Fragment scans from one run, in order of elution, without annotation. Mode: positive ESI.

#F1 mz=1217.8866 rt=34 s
-----
163.0602 ... 4.6
325.1145 ... 9.3
343.1230 ... 7.4
360.1471 ... 10.3
362.0979 ... 100.0
363.0994 ... 9.5
365.1047 ... 18.4
533.1555 ... 91.4
533.6548 ... 34.4
534.1637 ... 15.5
-----

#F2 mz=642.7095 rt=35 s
-----
263.0570 ... 8.3
272.0644 ... 9.2
273.0699 ... 5.2
321.0513 ... 10.7
344.0830 ... 5.1
353.0919 ... 19.9
362.0963 ... 100.0
363.1031 ... 24.3
365.1064 ... 5.0
480.1355 ... 5.5
-----

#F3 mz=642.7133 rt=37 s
-----
200.0473 ... 5.8
261.0231 ... 5.7
263.0598 ... 14.9
272.0668 ... 9.0
281.0710 ... 20.1
344.0823 ... 4.4
353.0885 ... 17.3
362.0974 ... 100.0
363.1024 ... 12.5
366.1068 ... 4.4
-----

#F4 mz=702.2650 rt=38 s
-----
145.0494 ... 13.4
163.0605 ... 36.3
272.0642 ... 9.3
281.0710 ... 4.8
325.1140 ... 15.6
343.1263 ... 5.6
353.0905 ... 18.2
362.0965 ... 100.0
363.0983 ... 8.8
365.1037 ... 18.6
-----

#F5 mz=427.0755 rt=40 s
-----
177.0105 ... 11.7
189.0078 ... 21.4
201.0082 ... 14.9
204.0312 ... 11.8
219.0181 ... 18.6
237.0307 ... 11.6
261.0281 ... 93.8
279.0424 ... 100.0
280.0366 ... 15.0
297.0487 ... 15.0
-----

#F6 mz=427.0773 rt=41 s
-----
159.0108 ... 16.7
170.9962 ... 18.6
177.0084 ... 20.8
189.0108 ... 14.3
195.0211 ... 18.0
219.0202 ... 18.0
237.0324 ... 12.7
261.0255 ... 52.5
279.0389 ... 100.0
321.0545 ... 15.3
-----

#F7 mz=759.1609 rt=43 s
-----
261.0284 ... 25.7
279.0386 ... 44.4
321.0501 ... 72.7
365.0993 ... 8.0
417.0424 ... 24.4
435.0575 ... 48.3
437.0500 ... 8.0
483.1021 ... 100.0
603.1409 ... 24.4
604.1802 ... 11.1
-----

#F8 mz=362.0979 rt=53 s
-----
85.0306 ... 60.7
105.0362 ... 91.3
140.9921 ... 66.1
145.0521 ... 97.5
163.0617 ... 97.9
182.0348 ... 100.0
185.0419 ... 64.9
191.0331 ... 73.1
236.9570 ... 58.3
279.0384 ... 79.3
-----

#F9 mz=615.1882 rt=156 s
-----
301.0735 ... 16.8
302.0803 ... 8.3
337.1045 ... 100.0
338.1057 ... 18.8
-----

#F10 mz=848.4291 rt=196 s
-----
183.1467 ... 27.2
184.1519 ... 8.7
211.1434 ... 24.7
261.1436 ... 11.4
335.1898 ... 7.6
358.1965 ... 100.0
359.2030 ... 23.7
493.8317 ... 7.3
517.8375 ... 7.9
568.3322 ... 7.6
-----

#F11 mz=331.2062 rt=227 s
-----
105.0341 ... 31.4
118.9916 ... 9.3
149.0602 ... 100.0
149.1039 ... 8.6
150.0676 ... 9.6
168.9843 ... 7.0
244.9530 ... 7.8
258.0019 ... 9.3
323.2217 ... 8.4
331.2078 ... 57.9
-----

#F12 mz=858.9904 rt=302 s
-----
183.1497 ... 47.5
197.1282 ... 25.8
198.1256 ... 20.8
211.1446 ... 26.9
226.1177 ... 100.0
226.1575 ... 22.8
309.1501 ... 26.2
323.1726 ... 26.2
436.2477 ... 23.3
624.3691 ... 22.6
-----

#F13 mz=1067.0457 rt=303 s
-----
115.0858 ... 26.8
183.1492 ... 47.0
211.1431 ... 37.9
226.1193 ... 100.0
226.1539 ... 37.2
323.1748 ... 31.3
436.2571 ... 42.4
598.3021 ... 30.0
624.3713 ... 34.4
640.3734 ... 30.0
-----

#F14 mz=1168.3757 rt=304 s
-----
110.0718 ... 33.4
183.1515 ... 46.8
211.1456 ... 41.5
226.1209 ... 100.0
327.1693 ... 40.6
436.2526 ... 54.7
511.2852 ... 47.6
624.3698 ... 36.1
640.3732 ... 40.4
1059.6167 ... 41.7
-----

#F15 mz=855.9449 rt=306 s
-----
110.0738 ... 21.5
183.1504 ... 44.1
198.1231 ... 22.5
211.1442 ... 52.2
226.1179 ... 100.0
323.1711 ... 23.1
354.1747 ... 30.7
507.2231 ... 25.2
624.3785 ... 21.2
640.3732 ... 24.4
-----

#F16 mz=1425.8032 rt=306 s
-----
183.1470 ... 25.4
211.1453 ... 25.8
226.1171 ... 75.6
327.1698 ... 28.7
408.2601 ... 20.9
436.2545 ... 100.0
437.2636 ... 21.9
598.3027 ... 22.9
624.3697 ... 45.4
1190.1609 ... 19.8
-----

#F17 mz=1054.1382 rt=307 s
-----
183.1478 ... 36.0
226.1160 ... 100.0
226.1557 ... 19.4
227.1179 ... 18.7
268.1626 ... 25.1
323.1716 ... 38.6
327.1664 ... 26.1
436.2559 ... 40.3
624.3683 ... 19.4
687.3837 ... 21.8
-----

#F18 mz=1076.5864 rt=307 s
-----
169.1322 ... 26.7
183.1485 ... 28.0
211.1428 ... 41.1
226.1177 ... 100.0
309.1577 ... 23.2
354.1756 ... 23.7
436.2437 ... 29.1
437.2583 ... 24.4
507.2276 ... 26.4
640.8874 ... 27.6
-----

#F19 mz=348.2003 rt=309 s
-----
113.0609 ... 100.0
113.0987 ... 7.4
114.0761 ... 7.8
167.0223 ... 10.4
205.0809 ... 7.6
215.0188 ... 11.0
219.0926 ... 16.3
222.1395 ... 6.3
307.1453 ... 6.8
324.9360 ... 6.6
-----

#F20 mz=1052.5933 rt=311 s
-----
183.1517 ... 30.6
198.1244 ... 24.5
203.1223 ... 57.3
211.1452 ... 50.5
226.1178 ... 100.0
323.1710 ... 31.9
327.1667 ... 26.2
354.1774 ... 27.2
436.2534 ... 27.8
624.3707 ... 28.2
-----

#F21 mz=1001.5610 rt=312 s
-----
183.1500 ... 52.9
198.1304 ... 21.6
211.1447 ... 29.8
226.1184 ... 100.0
268.1291 ... 31.4
327.1650 ... 25.7
354.1802 ... 41.2
436.2536 ... 27.7
453.2325 ... 29.3
862.5032 ... 25.8
-----

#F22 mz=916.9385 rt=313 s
-----
183.1490 ... 37.4
211.1452 ... 41.1
226.1178 ... 100.0
226.1559 ... 27.2
227.1195 ... 20.5
268.1292 ... 19.3
323.1764 ... 31.1
325.1803 ... 19.0
507.2270 ... 21.8
640.3723 ... 19.8
-----

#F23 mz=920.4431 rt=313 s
-----
183.1501 ... 70.1
197.1324 ... 20.3
198.1234 ... 24.1
211.1431 ... 58.7
226.1181 ... 100.0
323.1736 ... 34.1
354.1786 ... 21.4
436.2628 ... 19.3
470.2391 ... 19.5
624.3712 ... 20.8
-----

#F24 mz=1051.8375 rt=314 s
-----
183.1504 ... 52.1
198.1248 ... 35.8
203.1203 ... 47.5
211.1457 ... 63.7
226.1189 ... 100.0
323.1712 ... 38.2
354.1782 ... 32.8
436.2533 ... 41.5
598.3007 ... 36.4
624.3790 ... 32.8
-----

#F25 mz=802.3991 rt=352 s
-----
220.0379 ... 23.3
250.0494 ... 4.8
268.0574 ... 5.1
268.0832 ... 5.6
286.0698 ... 4.3
337.2737 ... 100.0
338.2769 ... 26.0
556.3024 ... 10.7
557.3074 ... 5.9
-----

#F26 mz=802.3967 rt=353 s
-----
152.0683 ... 5.6
188.0910 ... 6.3
220.0343 ... 20.7
221.0440 ... 5.5
250.0494 ... 5.3
263.2366 ... 5.7
268.0600 ... 8.5
337.2747 ... 100.0
338.2763 ... 17.3
556.3068 ... 11.4
-----

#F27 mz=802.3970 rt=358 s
-----
152.0710 ... 33.6
220.0414 ... 16.5
294.0755 ... 14.6
337.2731 ... 100.0
338.2759 ... 21.3
538.2897 ... 29.8
556.3036 ... 80.0
557.3062 ... 39.4
586.3156 ... 12.1
604.3243 ... 9.6
-----

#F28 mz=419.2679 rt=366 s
-----
211.1006 ... 14.5
229.1115 ... 15.9
247.1213 ... 51.1
265.1326 ... 100.0
266.1355 ... 7.2
283.1437 ... 6.2
-----

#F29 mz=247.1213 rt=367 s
-----
146.9973 ... 17.8
169.0539 ... 15.4
172.9528 ... 15.1
191.0202 ... 14.6
206.9823 ... 14.1
211.0979 ... 15.2
213.0823 ... 11.0
213.1391 ... 13.9
237.0913 ... 12.3
247.1233 ... 100.0
-----

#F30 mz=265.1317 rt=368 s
-----
83.0900 ... 2.9
157.0595 ... 2.5
165.0210 ... 2.8
196.8943 ... 2.5
211.0995 ... 16.3
229.1124 ... 21.8
231.1085 ... 3.1
247.1235 ... 33.9
248.1238 ... 14.3
265.1345 ... 100.0
-----

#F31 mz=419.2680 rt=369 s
-----
211.1069 ... 12.7
229.1120 ... 35.4
247.1219 ... 66.6
248.1235 ... 8.9
265.1330 ... 100.0
266.1354 ... 20.9
283.1426 ... 17.4
353.0951 ... 4.8
401.2528 ... 5.8
419.2667 ... 8.2
-----

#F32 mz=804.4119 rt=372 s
-----
141.8687 ... 12.4
220.0378 ... 24.3
221.0369 ... 13.9
250.0480 ... 8.1
339.2892 ... 100.0
340.2947 ... 10.3
350.1407 ... 11.2
466.1311 ... 10.0
560.3226 ... 8.2
748.6334 ... 16.7
-----

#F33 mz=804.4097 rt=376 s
-----
220.0352 ... 18.8
339.2885 ... 100.0
340.2904 ... 26.7
341.2956 ... 8.6
480.3096 ... 6.4
540.3058 ... 11.1
558.3237 ... 51.1
559.3174 ... 23.4
588.3378 ... 7.5
606.3376 ... 7.0
-----

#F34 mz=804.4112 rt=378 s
-----
140.0712 ... 9.5
152.0732 ... 16.3
294.0759 ... 11.9
339.2895 ... 100.0
340.2943 ... 21.6
540.3119 ... 23.8
558.3184 ... 70.7
559.3186 ... 19.0
588.3344 ... 10.4
606.3464 ... 13.5
-----

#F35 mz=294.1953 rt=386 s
-----
98.9756 ... 9.1
131.0011 ... 25.1
149.0112 ... 40.9
167.0225 ... 47.9
223.0490 ... 37.6
239.1355 ... 24.5
257.1428 ... 29.5
275.1531 ... 100.0
276.1563 ... 21.0
279.1467 ... 8.9
-----

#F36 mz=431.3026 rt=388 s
-----
131.0016 ... 38.8
149.0116 ... 60.8
167.0222 ... 81.9
203.1124 ... 37.0
223.0501 ... 100.0
275.1524 ... 98.1
293.1632 ... 66.7
294.1935 ... 47.0
331.1786 ... 65.8
349.1909 ... 89.0
-----

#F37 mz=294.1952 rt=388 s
-----
112.0285 ... 11.7
112.9949 ... 12.6
131.0035 ... 43.7
149.0109 ... 52.2
167.0237 ... 86.5
223.0495 ... 28.2
239.1318 ... 21.3
257.1411 ... 27.8
275.1537 ... 100.0
276.1581 ... 22.9
-----

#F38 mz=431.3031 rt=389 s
-----
112.0299 ... 37.0
149.0136 ... 47.8
167.0226 ... 68.4
203.1128 ... 42.0
223.0486 ... 70.0
275.1544 ... 100.0
293.1664 ... 32.6
294.1941 ... 37.9
331.1817 ... 55.7
349.1905 ... 77.9
-----

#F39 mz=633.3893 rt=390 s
-----
257.1401 ... 27.5
275.1520 ... 100.0
293.1638 ... 48.8
294.1751 ... 12.3
313.1655 ... 13.9
331.1784 ... 39.2
349.1855 ... 16.0
359.1721 ... 29.5
514.3472 ... 15.1
531.3457 ... 12.8
-----

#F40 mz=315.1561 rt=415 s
-----
105.0338 ... 9.1
149.0607 ... 16.1
239.1321 ... 24.8
257.1447 ... 28.4
271.1056 ... 7.4
273.1154 ... 7.8
275.1543 ... 100.0
276.1602 ... 8.0
293.1635 ... 43.0
311.1753 ... 9.9
-----

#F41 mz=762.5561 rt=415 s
-----
133.0858 ... 17.5
184.0725 ... 100.0
185.0778 ... 8.3
199.2018 ... 8.0
209.0405 ... 7.2
210.9931 ... 7.2
221.1390 ... 5.5
664.3221 ... 5.5
760.6024 ... 5.5
762.5562 ... 8.7
-----

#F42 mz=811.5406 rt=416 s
-----
86.0951 ... 7.3
146.9792 ... 9.2
184.0715 ... 42.2
185.0799 ... 7.6
208.0019 ... 9.0
585.1276 ... 6.4
625.5179 ... 8.3
749.5303 ... 7.3
808.5763 ... 8.1
811.5428 ... 100.0
-----

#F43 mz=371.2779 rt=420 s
-----
222.1164 ... 3.4
239.1366 ... 5.8
275.1495 ... 14.1
309.1788 ... 3.8
317.2805 ... 3.5
351.1620 ... 8.6
353.1999 ... 11.8
354.2070 ... 4.9
355.2152 ... 3.4
371.2776 ... 100.0
-----

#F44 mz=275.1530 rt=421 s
-----
130.0780 ... 2.5
144.0840 ... 3.9
157.0579 ... 2.5
166.9837 ... 2.4
239.1343 ... 22.1
240.1363 ... 4.6
256.2725 ... 2.5
257.1435 ... 30.4
258.1525 ... 3.6
275.1534 ... 100.0
-----

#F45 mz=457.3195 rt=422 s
-----
239.1321 ... 8.8
257.1440 ... 30.5
275.1537 ... 100.0
276.1597 ... 9.2
277.1853 ... 6.8
293.1636 ... 34.3
294.1649 ... 6.4
311.1739 ... 10.8
-----

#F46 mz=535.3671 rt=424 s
-----
255.1020 ... 5.7
273.1171 ... 5.7
309.1329 ... 14.0
314.1365 ... 5.6
335.1919 ... 43.2
336.1973 ... 9.0
353.2006 ... 100.0
354.2014 ... 27.0
371.2163 ... 10.4
372.2153 ... 4.8
-----

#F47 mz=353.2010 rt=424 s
-----
90.9818 ... 8.7
195.0682 ... 7.9
221.1073 ... 10.1
239.0938 ... 9.6
253.1101 ... 14.4
275.1502 ... 12.5
287.1144 ... 10.6
335.1846 ... 10.7
337.2140 ... 18.7
353.2038 ... 100.0
-----

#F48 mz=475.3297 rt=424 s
-----
239.1324 ... 19.9
249.0502 ... 4.5
257.1423 ... 23.6
275.1528 ... 100.0
276.1604 ... 14.6
293.1640 ... 39.5
311.1724 ... 6.1
420.1704 ... 4.1
-----

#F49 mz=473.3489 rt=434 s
-----
149.0119 ... 31.1
167.0229 ... 32.4
217.1280 ... 41.0
223.0500 ... 88.1
285.1735 ... 26.5
303.1833 ... 100.0
321.1942 ... 25.4
322.2274 ... 49.9
359.2118 ... 57.0
377.2215 ... 42.3
-----

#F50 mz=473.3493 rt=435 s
-----
167.0223 ... 30.5
217.1266 ... 60.2
223.0497 ... 80.0
285.1740 ... 41.6
303.1839 ... 100.0
321.1941 ... 30.4
322.2262 ... 36.3
322.7265 ... 29.3
359.2124 ... 56.3
377.2208 ... 34.6
-----

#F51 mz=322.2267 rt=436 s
-----
95.0912 ... 9.7
109.1013 ... 9.2
131.0005 ... 26.7
149.0120 ... 24.2
167.0231 ... 33.7
223.0536 ... 12.3
267.1652 ... 31.0
285.1745 ... 17.6
303.1839 ... 100.0
304.1879 ... 21.8
-----

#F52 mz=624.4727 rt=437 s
-----
217.1291 ... 6.8
321.2418 ... 4.7
322.2267 ... 20.1
322.7280 ... 8.7
325.2354 ... 100.0
326.2375 ... 5.9
359.2111 ... 5.8
540.0078 ... 10.4
558.0192 ... 5.2
622.0305 ... 84.1
-----

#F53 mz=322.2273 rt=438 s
-----
83.0875 ... 8.2
95.0837 ... 8.1
131.0034 ... 23.0
149.0136 ... 30.0
167.0253 ... 26.8
223.0459 ... 14.9
267.1656 ... 21.3
285.1751 ... 28.9
303.1844 ... 100.0
304.1937 ... 10.7
-----

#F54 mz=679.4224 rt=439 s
-----
267.1645 ... 20.5
285.1717 ... 15.2
303.1843 ... 100.0
304.1888 ... 17.9
321.1956 ... 18.5
341.2009 ... 29.9
359.2118 ... 48.9
375.2516 ... 22.0
377.2243 ... 16.8
569.4103 ... 16.9
-----

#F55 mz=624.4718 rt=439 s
-----
217.1276 ... 8.2
223.0499 ... 5.2
303.1824 ... 6.3
322.2268 ... 17.5
322.7283 ... 7.0
325.2353 ... 100.0
326.2403 ... 6.3
359.2130 ... 4.8
540.0065 ... 12.4
622.0295 ... 87.1
-----

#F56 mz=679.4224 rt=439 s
-----
267.1631 ... 10.1
285.1737 ... 18.8
303.1845 ... 100.0
304.1885 ... 13.2
321.1968 ... 27.1
341.1993 ... 11.9
359.2096 ... 49.9
375.2520 ... 10.0
377.2214 ... 12.8
569.4101 ... 19.4
-----

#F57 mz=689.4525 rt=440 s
-----
285.1729 ... 24.3
303.1845 ... 100.0
304.1882 ... 15.1
321.1949 ... 25.0
359.2102 ... 48.4
360.2217 ... 11.8
377.2236 ... 14.8
387.2045 ... 56.9
405.2175 ... 17.0
407.0634 ... 11.7
-----

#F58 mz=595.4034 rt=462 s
-----
317.1790 ... 63.1
318.1816 ... 10.4
335.1903 ... 100.0
336.1917 ... 18.7
-----

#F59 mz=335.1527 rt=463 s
-----
140.9839 ... 20.4
153.9902 ... 18.2
158.9959 ... 18.2
170.9940 ... 19.5
174.9926 ... 36.1
185.0133 ... 18.7
189.0062 ... 22.3
317.1782 ... 100.0
318.1791 ... 32.1
331.1349 ... 19.4
-----

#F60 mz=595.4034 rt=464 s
-----
317.1785 ... 56.2
318.1834 ... 15.2
335.1899 ... 100.0
336.1946 ... 18.3
353.2008 ... 4.4
-----

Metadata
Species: Homo sapiens
MS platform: maXis
This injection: method: positive ESI, C18 RP-UPLC, maXis Impact, 10 uL injection; extract: methanol-water (4:1); material: breast milk; clinical group: healthy
MassIVE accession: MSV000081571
